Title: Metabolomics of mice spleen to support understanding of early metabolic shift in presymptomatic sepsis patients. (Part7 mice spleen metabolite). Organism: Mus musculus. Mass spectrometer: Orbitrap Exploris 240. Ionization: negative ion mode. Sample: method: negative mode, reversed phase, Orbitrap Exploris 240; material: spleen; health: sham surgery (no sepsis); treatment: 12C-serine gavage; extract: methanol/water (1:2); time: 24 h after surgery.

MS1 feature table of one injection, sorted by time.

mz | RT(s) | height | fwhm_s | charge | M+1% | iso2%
170.871 | 115 | 1.3e5 | 28 | - | - | -
136.910 | 115 | 1.1e5 | 27 | - | - | -
272.958 | 115 | 1.0e5 | 3 | - | - | -
256.955 | 115 | 9.9e4 | 30 | - | - | -
128.878 | 115 | 9.3e4 | 8 | - | - | -
187.861 | 115 | 8.6e4 | 10 | - | - | -
172.868 | 115 | 8.2e4 | 28 | - | - | -
238.858 | 115 | 5.5e4 | 6 | - | - | -
185.845 | 115 | 5.2e4 | 10 | - | - | -
189.858 | 115 | 5.1e4 | 10 | - | - | -
197.890 | 115 | 4.2e4 | 18 | - | - | -
153.900 | 115 | 3.9e4 | 16 | - | - | -
210.950 | 115 | 3.8e4 | 15 | - | - | -
134.988 | 116 | 1.1e5 | 30 | - | - | -
258.978 | 116 | 8.8e4 | 3 | - | - | -
304.984 | 116 | 8.8e4 | 3 | - | - | -
170.833 | 116 | 7.4e4 | 28 | - | - | -
231.871 | 116 | 7.3e4 | 15 | - | - | -
128.035 | 116 | 6.2e4 | 3 | - | - | -
305.992 | 116 | 5.8e4 | 3 | - | - | -
221.947 | 116 | 5.3e4 | 23 | - | - | -
248.887 | 116 | 4.5e4 | 10 | - | - | -
238.875 | 116 | 1.3e5 | 9 | - | - | -
178.018 | 116 | 7.2e4 | 3 | - | - | -
244.167 | 117 | 2.4e5 | 3 | - | - | -
197.808 | 117 | 1.4e5 | 13 | - | - | -
293.885 | 117 | 9.0e4 | 9 | - | - | -
275.919 | 117 | 7.7e4 | 13 | - | - | -
171.077 | 117 | 6.3e4 | 5 | - | - | -
210.879 | 117 | 4.8e4 | 9 | - | - | -
230.843 | 117 | 4.7e4 | 9 | - | - | -
240.872 | 117 | 4.3e4 | 9 | - | - | -
171.879 | 117 | 4.3e4 | 9 | - | - | -
267.848 | 117 | 3.9e4 | 13 | - | - | -
211.918 | 117 | 3.8e4 | 13 | - | - | -
274.141 | 118 | 2.4e5 | 3 | 1 | 13 | -
195.811 | 118 | 1.1e5 | 14 | - | - | -
255.822 | 118 | 9.8e4 | 14 | - | - | -
257.819 | 118 | 9.6e4 | 14 | - | - | -
265.851 | 118 | 5.5e4 | 14 | - | - | -
219.845 | 119 | 2.5e5 | 14 | - | - | -
221.842 | 119 | 1.5e5 | 14 | - | - | -
203.067 | 119 | 5.9e4 | 4 | - | - | -
321.930 | 119 | 4.8e4 | 4 | - | - | -
353.913 | 119 | 4.2e4 | 4 | - | - | -
340.943 | 119 | 4.1e4 | 4 | - | - | -
395.953 | 119 | 3.6e4 | 4 | - | - | -
270.157 | 119 | 4.6e4 | 3 | - | - | -
129.936 | 120 | 2.0e5 | 9 | - | - | -
173.926 | 120 | 9.0e4 | 9 | - | - | -
165.844 | 120 | 7.6e4 | 9 | - | - | -
283.856 | 120 | 6.7e4 | 9 | - | - | -
199.805 | 120 | 5.7e4 | 15 | - | - | -
119.908 | 120 | 5.6e4 | 7 | - | - | -
141.913 | 120 | 5.1e4 | 10 | - | - | -
177.845 | 120 | 3.7e4 | 10 | - | - | -
163.847 | 121 | 2.3e5 | 9 | - | - | -
219.863 | 121 | 1.6e5 | 9 | - | - | -
129.867 | 121 | 1.3e5 | 9 | - | - | -
213.873 | 121 | 9.5e4 | 9 | - | - | -
123.878 | 121 | 8.6e4 | 9 | - | - | -
228.846 | 121 | 7.3e4 | 9 | - | - | -
169.907 | 121 | 5.3e4 | 9 | - | - | -
157.863 | 121 | 4.4e4 | 9 | - | - | -
285.853 | 121 | 4.1e4 | 9 | - | - | -
161.850 | 122 | 2.1e5 | 10 | - | - | -
187.874 | 122 | 1.8e5 | 9 | - | - | -
143.884 | 122 | 7.3e4 | 9 | - | - | -
145.881 | 122 | 5.9e4 | 9 | - | - | -
201.088 | 122 | 3.7e4 | 12 | - | - | -
153.913 | 122 | 1.4e5 | 14 | - | - | -
189.871 | 122 | 1.3e5 | 9 | - | - | -
265.890 | 122 | 7.3e4 | 9 | - | - | -
656.715 | 122 | 6.6e4 | 9 | 1 | 30 | 17
155.910 | 122 | 5.5e4 | 9 | - | - | -
242.887 | 122 | 5.4e4 | 9 | - | - | -
463.794 | 122 | 4.1e4 | 13 | - | - | -
136.902 | 122 | 3.7e4 | 26 | - | - | -
249.055 | 124 | 1.4e5 | 4 | - | - | -
273.900 | 125 | 4.4e4 | 4 | - | - | -
244.968 | 125 | 3.0e5 | 3 | - | - | -
186.045 | 125 | 2.8e5 | 4 | - | - | -
227.937 | 125 | 2.6e5 | 4 | - | - | -
155.952 | 125 | 2.1e5 | 3 | - | - | -
215.886 | 125 | 1.8e5 | 7 | - | - | -
229.952 | 125 | 1.8e5 | 4 | 1 | 10 | 14
241.974 | 125 | 1.3e5 | 2 | 1 | 29 | -
232.975 | 125 | 1.3e5 | 3 | - | - | -
233.947 | 125 | 1.2e5 | 7 | - | - | -
199.978 | 125 | 1.2e5 | 2 | - | - | -
183.947 | 125 | 1.1e5 | 4 | - | - | -
225.957 | 125 | 9.6e4 | 2 | - | - | -
99.926 | 125 | 9.4e4 | 5 | - | - | -
332.900 | 125 | 8.9e4 | 3 | - | - | -
313.004 | 125 | 8.7e4 | 3 | - | - | -
169.899 | 125 | 8.5e4 | 6 | - | - | -
172.947 | 125 | 8.4e4 | 7 | - | - | -
115.021 | 125 | 5.9e4 | 4 | - | - | -
225.915 | 125 | 5.4e4 | 7 | - | - | -
234.976 | 125 | 4.9e4 | 2 | - | - | -
196.957 | 125 | 4.6e4 | 4 | - | - | -
201.038 | 125 | 4.1e4 | 2 | - | - | -
390.906 | 125 | 3.9e4 | 3 | - | - | -
376.926 | 125 | 3.8e4 | 3 | - | - | -
375.918 | 125 | 3.7e4 | 4 | - | - | -
178.920 | 126 | 2.1e5 | 4 | - | - | -
346.880 | 126 | 1.9e5 | 4 | 1 | 17 | -
187.978 | 126 | 1.9e5 | 3 | - | - | -
268.978 | 126 | 1.6e5 | 3 | 1 | 11 | -
188.949 | 126 | 1.2e5 | 4 | - | - | -
229.972 | 126 | 1.2e5 | 3 | - | - | -
420.916 | 126 | 1.2e5 | 3 | 1 | 19 | -
203.014 | 126 | 1.1e5 | 3 | - | - | -
392.885 | 126 | 8.4e4 | 4 | - | - | -
377.898 | 126 | 8.0e4 | 4 | - | - | -
89.028 | 126 | 7.8e4 | 3 | - | - | -
144.959 | 126 | 7.6e4 | 4 | - | - | -
91.029 | 126 | 7.4e4 | 3 | - | - | -
185.963 | 126 | 7.0e4 | 4 | - | - | -
179.928 | 126 | 7.0e4 | 7 | - | - | -
267.944 | 126 | 6.5e4 | 3 | - | - | -
180.917 | 126 | 6.2e4 | 5 | - | - | -
464.943 | 126 | 5.9e4 | 3 | - | - | -
535.830 | 126 | 5.7e4 | 3 | - | - | -
410.888 | 126 | 4.4e4 | 3 | - | - | -
143.952 | 126 | 4.2e4 | 10 | - | - | -
221.012 | 126 | 4.1e4 | 3 | - | - | -
262.909 | 127 | 1.1e5 | 6 | - | - | -
260.909 | 127 | 7.8e4 | 6 | - | - | -
259.910 | 127 | 6.7e4 | 7 | - | - | -
256.911 | 127 | 6.3e4 | 6 | - | - | -
334.880 | 127 | 5.8e4 | 7 | - | - | -
331.024 | 127 | 5.3e4 | 3 | - | - | -
189.957 | 127 | 5.1e4 | 7 | - | - | -
261.910 | 127 | 4.6e4 | 6 | - | - | -
264.912 | 127 | 4.6e4 | 6 | - | - | -
258.909 | 127 | 4.3e4 | 5 | - | - | -
367.869 | 127 | 4.2e4 | 5 | - | - | -
214.897 | 127 | 3.9e4 | 5 | - | - | -
223.918 | 127 | 1.9e5 | 7 | - | - | -
262.087 | 127 | 5.9e4 | 4 | - | - | -
422.896 | 127 | 4.9e4 | 4 | - | - | -
412.867 | 127 | 3.8e4 | 4 | - | - | -
201.957 | 128 | 3.0e5 | 2 | - | - | -
200.950 | 128 | 3.7e4 | 7 | - | - | -
369.848 | 129 | 6.2e4 | 4 | - | - | -
379.877 | 129 | 5.9e4 | 6 | - | - | -
261.073 | 129 | 4.3e4 | 4 | - | - | -
256.955 | 130 | 8.4e4 | 8 | - | - | -
228.099 | 130 | 7.8e4 | 4 | - | - | -
164.836 | 130 | 7.1e4 | 6 | - | - | -
187.861 | 130 | 5.5e4 | 5 | - | - | -
389.053 | 130 | 5.2e4 | 4 | - | - | -
183.848 | 130 | 4.4e4 | 5 | - | - | -
221.842 | 130 | 1.3e5 | 102 | - | - | -
187.109 | 130 | 4.0e4 | 4 | - | - | -
265.851 | 131 | 5.2e4 | 63 | - | - | -
173.093 | 132 | 1.7e5 | 4 | - | - | -
317.044 | 132 | 8.4e4 | 4 | - | - | -
316.036 | 132 | 6.2e4 | 4 | - | - | -
319.045 | 132 | 5.8e4 | 4 | - | - | -
306.008 | 132 | 5.0e4 | 4 | - | - | -
345.978 | 132 | 4.6e4 | 4 | - | - | -
362.042 | 133 | 2.4e5 | 4 | 1 | 15 | -
257.819 | 133 | 7.9e4 | 47 | - | - | -
364.990 | 133 | 3.7e4 | 4 | - | - | -
405.974 | 135 | 3.7e4 | 4 | - | - | -
102.934 | 135 | 6.5e4 | 6 | - | - | -
123.902 | 137 | 1.7e5 | 11 | - | - | -
315.864 | 137 | 4.3e4 | 100 | - | - | -
216.871 | 137 | 3.8e4 | 4 | - | - | -
133.907 | 138 | 1.1e5 | 18 | - | - | -
99.926 | 139 | 3.9e4 | 6 | - | - | -
237.055 | 139 | 4.3e4 | 4 | - | - | -
272.909 | 140 | 2.5e5 | 3 | - | - | -
348.859 | 140 | 2.2e5 | 109 | - | - | -
451.905 | 140 | 2.1e5 | 3 | 1 | 22 | -
360.953 | 140 | 2.0e5 | 3 | - | - | -
293.975 | 140 | 1.8e5 | 4 | - | - | -
442.017 | 140 | 1.7e5 | 3 | - | - | -
248.976 | 140 | 1.6e5 | 3 | - | - | -
274.906 | 140 | 1.5e5 | 3 | - | - | -
284.934 | 140 | 1.1e5 | 3 | - | - | -
406.959 | 140 | 1.1e5 | 3 | - | - | -
308.885 | 140 | 9.7e4 | 3 | - | - | -
301.982 | 140 | 9.3e4 | 3 | - | - | -
614.838 | 140 | 9.3e4 | 4 | 1 | 40 | -
350.925 | 140 | 9.2e4 | 3 | - | - | -
310.882 | 140 | 8.7e4 | 3 | - | - | -
238.948 | 140 | 8.5e4 | 3 | - | - | -
283.946 | 140 | 8.3e4 | 3 | - | - | -
338.971 | 140 | 7.3e4 | 4 | - | - | -
290.971 | 140 | 6.1e4 | 3 | - | - | -
213.918 | 140 | 6.0e4 | 3 | - | - | -
305.944 | 140 | 5.7e4 | 3 | - | - | -
172.830 | 140 | 5.1e4 | 5 | - | - | -
168.836 | 140 | 5.0e4 | 5 | - | - | -
146.931 | 140 | 4.9e4 | 10 | - | - | -
229.937 | 140 | 4.5e4 | 14 | - | - | -
203.890 | 140 | 4.5e4 | 10 | - | - | -
